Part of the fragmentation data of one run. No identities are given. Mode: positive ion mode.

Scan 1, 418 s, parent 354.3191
ProductMz	norm. int.
105.037	135
117.074	160
123.115	94
143.085	171
149.024	87
149.135	199
151.111	105
180.104	94
185.124	82
186.993	89
191.178	144
193.165	71
225.183	126
238.014	162
249.181	98
270.047	115
290.886	96
298.152	187
313.282	80
313.310	160
331.308	302
332.305	153
333.223	115
335.294	403
336.301	133
337.193	133
352.316	236
354.321	1000

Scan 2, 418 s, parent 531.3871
ProductMz	norm. int.
110.073	113
117.093	84
157.082	86
172.916	84
193.048	102
195.135	84
233.169	153
245.132	101
253.185	134
256.037	92
281.869	62
294.983	47
295.299	99
345.020	90
367.225	26
397.206	46
404.727	87
417.815	104
420.125	90
467.282	65
503.111	62
504.714	80
514.392	62
524.124	56
528.440	47
529.156	53
529.255	102
531.386	1000

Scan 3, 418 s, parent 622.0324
ProductMz	norm. int.
152.973	46
162.944	42
231.131	47
232.921	45
267.947	75
274.928	63
284.077	42
286.069	48
292.923	109
293.072	39
311.165	48
331.951	43
332.935	59
339.289	53
347.088	71
367.238	39
367.315	41
393.967	51
456.984	55
475.980	51
494.007	41
508.232	39
536.289	58
540.010	106
540.946	46
558.019	89
619.413	39
622.028	1000

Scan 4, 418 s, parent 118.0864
ProductMz	norm. int.
118.086	1000
118.124	125

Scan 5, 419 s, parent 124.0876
ProductMz	norm. int.
123.090	138
123.117	78
123.963	79
124.036	115
124.087	1000
124.146	23

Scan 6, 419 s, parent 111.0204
ProductMz	norm. int.
99.011	569
111.021	1000

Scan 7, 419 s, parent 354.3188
ProductMz	norm. int.
89.043	142
99.060	378
107.085	117
109.043	129
113.077	211
121.068	140
140.089	205
156.143	195
172.095	129
180.109	146
191.179	213
199.077	162
238.227	96
251.259	113
295.282	123
297.282	142
299.258	125
313.314	177
314.299	345
317.115	136
331.308	930
331.839	142
332.211	125
333.300	105
336.298	136
337.309	138
352.315	291
354.315	1000

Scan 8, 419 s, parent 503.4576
ProductMz	norm. int.
121.024	68
123.120	325
166.085	91
182.113	124
224.090	99
236.094	44
251.183	93
264.207	55
298.017	70
298.158	94
335.213	65
337.319	66
379.156	58
385.279	57
397.237	74
410.129	60
416.179	66
430.361	174
432.363	69
434.199	63
456.216	79
459.224	60
484.268	89
501.175	53
501.300	78
501.382	71
501.459	96
503.459	1000

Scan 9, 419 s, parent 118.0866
ProductMz	norm. int.
117.961	144
118.086	1000
118.109	144

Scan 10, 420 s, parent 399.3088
ProductMz	norm. int.
137.130	516
184.061	508
195.039	579
196.100	643
217.185	524
250.247	595
264.274	548
265.271	500
304.164	619
323.221	349
343.245	500
349.300	452
354.373	984
354.903	87
357.215	1000
359.664	341
363.310	405
365.308	238
383.082	302
383.323	341
397.330	682

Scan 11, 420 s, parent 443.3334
ProductMz	norm. int.
117.037	143
127.056	103
186.948	145
188.936	73
228.092	80
241.142	94
246.118	129
259.171	40
359.247	145
379.248	100
381.263	108
383.236	65
385.340	117
401.367	52
403.152	98
403.209	115
423.109	72
441.308	82
443.337	1000

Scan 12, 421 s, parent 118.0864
ProductMz	norm. int.
117.961	139
118.086	1000
118.292	34
118.493	18

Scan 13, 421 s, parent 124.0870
ProductMz	norm. int.
123.091	111
123.114	111
124.042	121
124.087	1000
124.124	162

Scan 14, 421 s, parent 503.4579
ProductMz	norm. int.
81.029	324
129.056	122
166.086	90
174.088	143
217.135	159
221.196	113
263.026	161
277.135	112
294.249	99
310.974	154
317.262	173
357.764	97
370.347	78
379.161	85
384.940	191
385.169	81
403.233	92
430.364	313
431.221	97
441.164	83
450.747	94
456.223	145
465.177	94
477.348	157
486.336	170
501.076	113
501.360	250
503.457	1000

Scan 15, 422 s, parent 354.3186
ProductMz	norm. int.
99.063	211
100.065	241
109.098	147
121.061	46
123.111	193
131.085	114
145.103	279
211.186	134
250.246	190
257.225	150
264.117	134
266.180	185
281.218	200
303.173	102
306.321	124
308.127	175
311.195	99
313.282	142
313.930	132
314.053	152
314.296	140
331.301	1000
332.303	175
333.170	71
335.301	155

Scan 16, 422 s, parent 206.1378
ProductMz	norm. int.
149.110	114
181.950	115
206.135	1000

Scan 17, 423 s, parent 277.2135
ProductMz	norm. int.
138.054	154
149.030	122
190.091	158
205.086	69
248.936	154
252.900	114
257.178	101
259.163	65
277.211	1000

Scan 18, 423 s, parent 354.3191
ProductMz	norm. int.
77.008	106
97.048	246
97.096	163
100.066	272
111.060	315
113.077	215
127.093	152
130.158	198
170.987	241
194.982	89
201.029	212
217.195	201
227.221	221
259.925	152
268.180	106
295.275	155
298.998	264
303.193	206
313.295	275
315.229	272
317.063	175
331.297	647
332.305	370
335.179	229
350.315	175
354.316	1000

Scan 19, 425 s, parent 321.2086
ProductMz	norm. int.
102.984	241
111.120	79
120.993	550
135.012	1000
136.939	31
141.030	89
153.023	78
167.178	73
169.194	50
169.969	17
221.223	75
235.012	25
257.899	47
267.907	62
278.237	60
283.233	51
304.266	46
305.248	68
319.252	53

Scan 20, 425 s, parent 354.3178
ProductMz	norm. int.
107.965	129
113.079	178
121.074	143
132.096	113
147.083	233
161.163	80
213.204	98
230.865	89
249.260	129
263.231	92
286.262	111
293.257	128
295.278	97
297.189	131
299.117	126
299.259	146
313.288	199
319.303	79
331.304	513
332.303	76
335.257	116
336.316	46
338.346	105
338.837	79
339.233	36
345.885	83
349.315	117
354.319	1000

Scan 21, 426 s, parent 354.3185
ProductMz	norm. int.
80.945	112
96.995	78
115.075	47
131.081	58
269.224	82
295.268	104
297.095	65
299.272	93
313.280	42
331.301	1000
332.301	123
335.258	37
335.280	30
338.333	73
352.253	108
354.314	354

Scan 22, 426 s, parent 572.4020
ProductMz	norm. int.
81.033	360
101.094	191
117.090	1000
175.135	238
181.011	136
215.144	159
222.143	124
233.175	348
242.042	165
257.248	147
288.074	189
291.216	306
303.201	124
309.228	143
331.018	126
356.947	161
371.246	220
380.187	138
427.303	122
444.333	132
505.338	120
514.118	122
519.373	187
519.866	226
534.016	130
539.854	151
570.367	479
570.409	126

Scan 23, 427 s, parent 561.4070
ProductMz	norm. int.
100.090	278
117.091	1000
118.097	404
146.107	259
163.070	214
175.130	979
177.139	292
183.172	249
190.973	286
193.188	286
201.190	283
209.117	217
233.176	885
255.076	273
269.150	227
273.870	211
275.037	259
305.249	203
309.087	195
345.210	208
349.261	206
350.277	241
434.296	198
517.204	227
519.307	254
524.254	241
528.363	208
544.414	305

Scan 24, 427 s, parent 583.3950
ProductMz	norm. int.
102.064	132
117.094	85
131.070	104
133.097	101
184.074	86
184.882	78
219.172	113
233.175	115
256.953	80
263.212	130
277.175	89
291.211	129
294.181	84
302.204	101
313.711	118
316.162	102
331.301	75
343.168	84
429.276	88
441.032	78
454.245	94
521.172	89
560.864	101
572.397	92
572.914	94
580.912	99
581.341	108
583.393	1000

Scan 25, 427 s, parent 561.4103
ProductMz	norm. int.
99.081	122
101.102	161
115.074	161
117.092	1000
118.096	368
175.134	753
197.148	143
207.102	127
215.161	146
217.156	110
228.113	160
233.175	349
281.174	163
291.212	188
309.231	186
347.252	136
387.232	130
393.059	113
477.767	184
499.286	104
503.656	155
520.213	122
520.640	104
525.228	148
527.356	239
559.327	235
559.390	191
559.493	120

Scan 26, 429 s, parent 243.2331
ProductMz	norm. int.
111.120	203
139.110	54
201.110	126
223.219	116
226.180	150
243.234	1000

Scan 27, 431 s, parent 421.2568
ProductMz	norm. int.
90.975	68
96.088	55
120.996	57
127.112	76
163.037	54
177.085	54
184.945	48
188.012	39
215.055	67
235.102	42
243.877	48
250.081	12
264.265	36
309.325	66
337.039	63
341.259	47
377.235	65
385.249	75
403.329	41
404.103	62
419.217	55
421.255	1000

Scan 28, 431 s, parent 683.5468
ProductMz	norm. int.
101.099	132
228.114	126
234.012	92
270.185	118
307.263	114
325.277	176
337.217	75
339.223	152
351.269	94
353.265	1000
354.271	169
355.279	104
356.117	86
375.193	114
398.246	118
399.283	95
401.254	143
402.274	94
404.164	110
405.330	83
417.257	94
420.378	92
426.285	112
494.248	101
501.290	124
526.255	123
603.349	130
605.024	75

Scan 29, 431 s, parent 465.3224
ProductMz	norm. int.
87.047	189
95.074	200
180.055	152
195.134	182
204.060	117
208.055	126
261.078	134
261.115	349
282.281	160
295.125	135
304.273	156
307.191	165
308.195	117
328.995	137
350.240	96
350.979	89
357.057	61
384.101	124
404.141	80
411.816	67
421.144	126
435.797	139
445.204	89
445.266	48
447.319	163
462.313	93
463.281	95
465.320	1000

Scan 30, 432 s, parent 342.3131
ProductMz	norm. int.
86.058	22
97.062	33
97.101	41
100.075	33
109.099	21
111.083	44
121.099	21
128.107	29
141.090	32
142.124	20
149.137	34
163.150	39
171.152	22
176.003	20
177.168	21
220.050	26
223.212	24
240.229	22
247.238	78
265.252	102
282.280	1000
283.176	24
283.204	20
283.283	319
301.246	37
320.215	24
323.192	22
327.268	30

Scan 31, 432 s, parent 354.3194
ProductMz	norm. int.
95.099	184
163.148	132
178.095	163
180.088	144
203.170	96
207.218	155
237.189	111
263.136	146
267.265	38
279.260	136
282.272	140
306.073	142
310.315	121
313.291	573
315.187	54
324.092	115
331.306	1000
332.308	301
333.312	190
335.293	117
336.313	113
338.240	155
338.345	180
339.201	136
342.204	144
354.322	891

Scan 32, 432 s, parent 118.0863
ProductMz	norm. int.
100.041	135
118.086	1000

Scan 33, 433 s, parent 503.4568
ProductMz	norm. int.
114.092	20
123.116	97
195.101	23
213.007	21
222.151	21
264.195	17
277.295	20
304.269	16
350.195	17
364.320	75
365.324	17
385.200	23
402.366	34
403.371	17
411.329	17
430.370	239
431.368	83
432.372	48
433.402	19
442.271	21
483.347	18
485.350	28
486.322	20
500.298	18
501.279	25
501.308	35
501.389	40
503.455	1000

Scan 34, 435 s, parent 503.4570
ProductMz	norm. int.
123.115	76
124.119	35
126.089	18
166.977	19
215.006	15
294.305	16
301.298	20
313.166	21
318.280	16
329.173	21
343.773	19
362.236	19
364.318	54
365.328	24
374.388	22
385.199	29
402.373	26
404.396	24
425.328	25
430.366	251
430.412	21
431.371	63
432.379	38
448.119	17
486.245	19
501.295	26
501.364	51
503.455	1000

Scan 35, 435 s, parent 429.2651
ProductMz	norm. int.
102.972	75
143.108	86
157.103	58
167.051	50
184.069	96
186.899	80
189.081	82
228.004	91
264.261	35
307.243	66
310.189	27
319.238	81
350.312	58
371.803	45
385.019	45
395.225	18
409.196	52
426.285	39
427.182	74
427.220	146
427.304	228
427.344	85
429.262	1000

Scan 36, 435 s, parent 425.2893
ProductMz	norm. int.
97.101	390
120.992	303
184.067	203
202.973	330
226.105	270
248.907	267
285.810	153
290.182	183
295.217	173
298.269	217
307.194	510
319.914	50
322.077	143
323.207	140
329.172	160
337.008	243
339.229	120
342.159	160
357.166	213
362.835	100
366.116	240
366.234	197
381.805	123
383.182	183
383.266	277
385.231	250
423.274	420
425.290	1000

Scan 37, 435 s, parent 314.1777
ProductMz	norm. int.
99.113	273
172.977	204
201.175	161
270.274	59
314.174	1000

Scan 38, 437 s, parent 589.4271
ProductMz	norm. int.
101.061	35
117.073	36
117.089	152
135.098	38
146.113	28
175.130	94
176.131	28
220.086	31
231.145	28
233.172	84
282.270	28
291.214	59
304.259	137
305.267	34
307.195	36
307.220	61
308.215	29
309.200	65
335.249	33
408.312	37
410.385	33
429.280	34
512.783	32
544.161	46
586.475	40
587.288	31
587.380	38
589.427	1000

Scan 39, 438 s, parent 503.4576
ProductMz	norm. int.
95.088	46
97.068	33
101.068	33
106.052	43
107.967	32
118.101	33
123.115	117
189.118	30
213.111	27
220.939	25
249.254	26
309.134	30
356.224	45
365.312	23
367.332	27
375.356	25
410.217	22
418.992	28
427.294	27
430.368	184
432.392	21
486.237	30
489.071	23
490.007	26
501.119	36
501.285	48
501.374	1000
503.454	511

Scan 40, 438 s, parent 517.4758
ProductMz	norm. int.
123.120	346
123.163	146
124.119	236
157.080	118
165.101	214
178.079	151
184.070	122
219.023	108
235.047	161
246.000	172
247.200	109
257.201	142
263.204	113
282.283	108
317.243	179
325.168	170
333.315	118
378.331	241
389.146	106
399.380	149
433.321	184
444.381	1000
445.380	231
461.353	208
471.282	128
472.248	278
474.894	113
515.455	673

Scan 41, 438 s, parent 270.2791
ProductMz	norm. int.
97.102	97
171.142	136
195.101	84
227.104	125
229.213	118
237.221	122
253.177	84
256.060	84
270.276	1000

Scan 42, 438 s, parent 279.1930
ProductMz	norm. int.
97.101	317
139.145	590
156.141	719
162.905	892
174.127	892
191.175	626
192.109	331
221.225	489
237.122	1000
247.242	460
265.251	503
266.255	446
277.214	698

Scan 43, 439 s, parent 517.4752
ProductMz	norm. int.
84.082	55
120.998	36
123.116	154
164.073	41
176.139	39
181.197	32
210.185	45
211.070	35
224.154	32
235.038	51
254.176	33
281.247	44
305.005	30
320.303	32
333.313	47
353.971	42
354.270	43
359.298	32
361.315	32
378.339	68
379.273	31
426.370	30
442.369	34
444.386	131
445.388	40
501.351	32
515.452	151
517.471	1000

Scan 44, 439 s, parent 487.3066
ProductMz	norm. int.
104.998	71
120.990	53
145.074	56
179.143	34
220.068	76
252.990	57
282.268	63
284.972	36
285.237	58
304.261	48
311.161	51
358.153	33
366.845	42
371.210	32
374.238	62
385.190	45
386.201	46
413.216	43
416.363	57
441.818	48
449.364	43
459.271	44
465.988	45
469.282	69
471.379	45
485.284	60
485.397	56
487.303	1000

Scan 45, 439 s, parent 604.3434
ProductMz	norm. int.
81.030	527
101.019	318
101.066	603
115.063	303
117.089	1000
140.065	444
175.133	520
220.039	260
228.134	267
233.175	437
234.039	300
304.256	336
305.057	701
313.189	336
319.937	296
320.270	408
321.254	274
324.254	311
326.271	264
352.848	296
388.229	480
390.145	444
390.679	267
416.069	372
419.142	549
469.181	318
601.370	491
601.556	343

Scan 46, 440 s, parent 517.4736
ProductMz	norm. int.
123.115	62
165.090	28
165.165	26
166.079	36
182.077	23
187.022	33
199.152	39
208.137	40
208.982	42
300.155	26
307.174	25
319.170	37
356.271	29
367.217	38
369.200	24
376.316	26
378.341	55
379.345	43
384.271	31
442.364	37
444.382	169
445.379	62
446.394	34
450.155	33
467.395	34
477.276	28
515.457	163
517.474	1000

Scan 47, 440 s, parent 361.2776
ProductMz	norm. int.
85.101	135
104.995	88
109.103	88
121.067	89
122.103	118
135.129	133
175.079	222
177.054	128
207.108	126
223.891	123
241.215	94
268.302	56
277.160	136
291.189	32
297.249	81
303.221	91
315.315	98
319.261	126
336.226	116
359.244	115
359.292	187
361.275	1000

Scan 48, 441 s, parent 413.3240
ProductMz	norm. int.
105.072	124
111.076	92
113.029	40
125.090	101
136.074	136
150.998	100
167.021	100
168.044	28
184.070	117
195.136	58
202.167	73
285.157	72
306.099	112
333.231	85
351.251	88
363.981	132
371.228	22
391.930	89
393.337	89
394.222	69
411.250	68
413.318	1000

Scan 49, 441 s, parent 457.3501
ProductMz	norm. int.
125.000	198
137.131	233
151.075	150
221.149	129
222.156	236
238.220	274
242.006	129
257.204	119
260.989	81
275.128	133
275.892	136
279.988	155
291.085	174
347.191	160
360.207	81
375.281	136
397.926	119
403.430	88
414.247	250
415.238	226
416.225	83
419.135	124
437.798	157
442.320	236
443.086	126
455.210	160
455.308	164
457.349	1000

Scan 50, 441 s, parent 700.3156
ProductMz	norm. int.
101.064	42
127.083	35
145.112	35
159.061	30
202.165	32
227.043	26
233.081	29
303.099	28
310.706	48
383.373	39
419.285	25
463.244	29
511.138	22
526.174	35
637.299	73
637.361	22
637.411	22
638.304	72
639.323	69
649.845	34
659.290	1000
659.516	28
660.286	410
660.421	34
661.284	62
661.322	71
677.288	23
700.312	145

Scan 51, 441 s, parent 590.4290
ProductMz	norm. int.
117.090	1000
175.140	325
177.087	189
185.027	256
204.160	319
233.179	239
251.181	167
255.051	31
261.110	133
305.243	258
329.113	156
349.012	183
349.273	106
360.920	189
369.229	139
376.988	194
404.052	147
471.056	189
478.849	67
485.239	133
545.854	289
548.219	83
569.404	100
588.548	156
590.432	39

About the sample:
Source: Homo sapiens
MS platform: maXis
Material: saliva
Dentition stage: Mixed
Extract: methanol-water (4:1)
Clinical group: severe dental caries
Method: C18 reverse phase, ESI positive, maXis
Project: Children Saliva
Tags: Saliva Childhood Caries Health
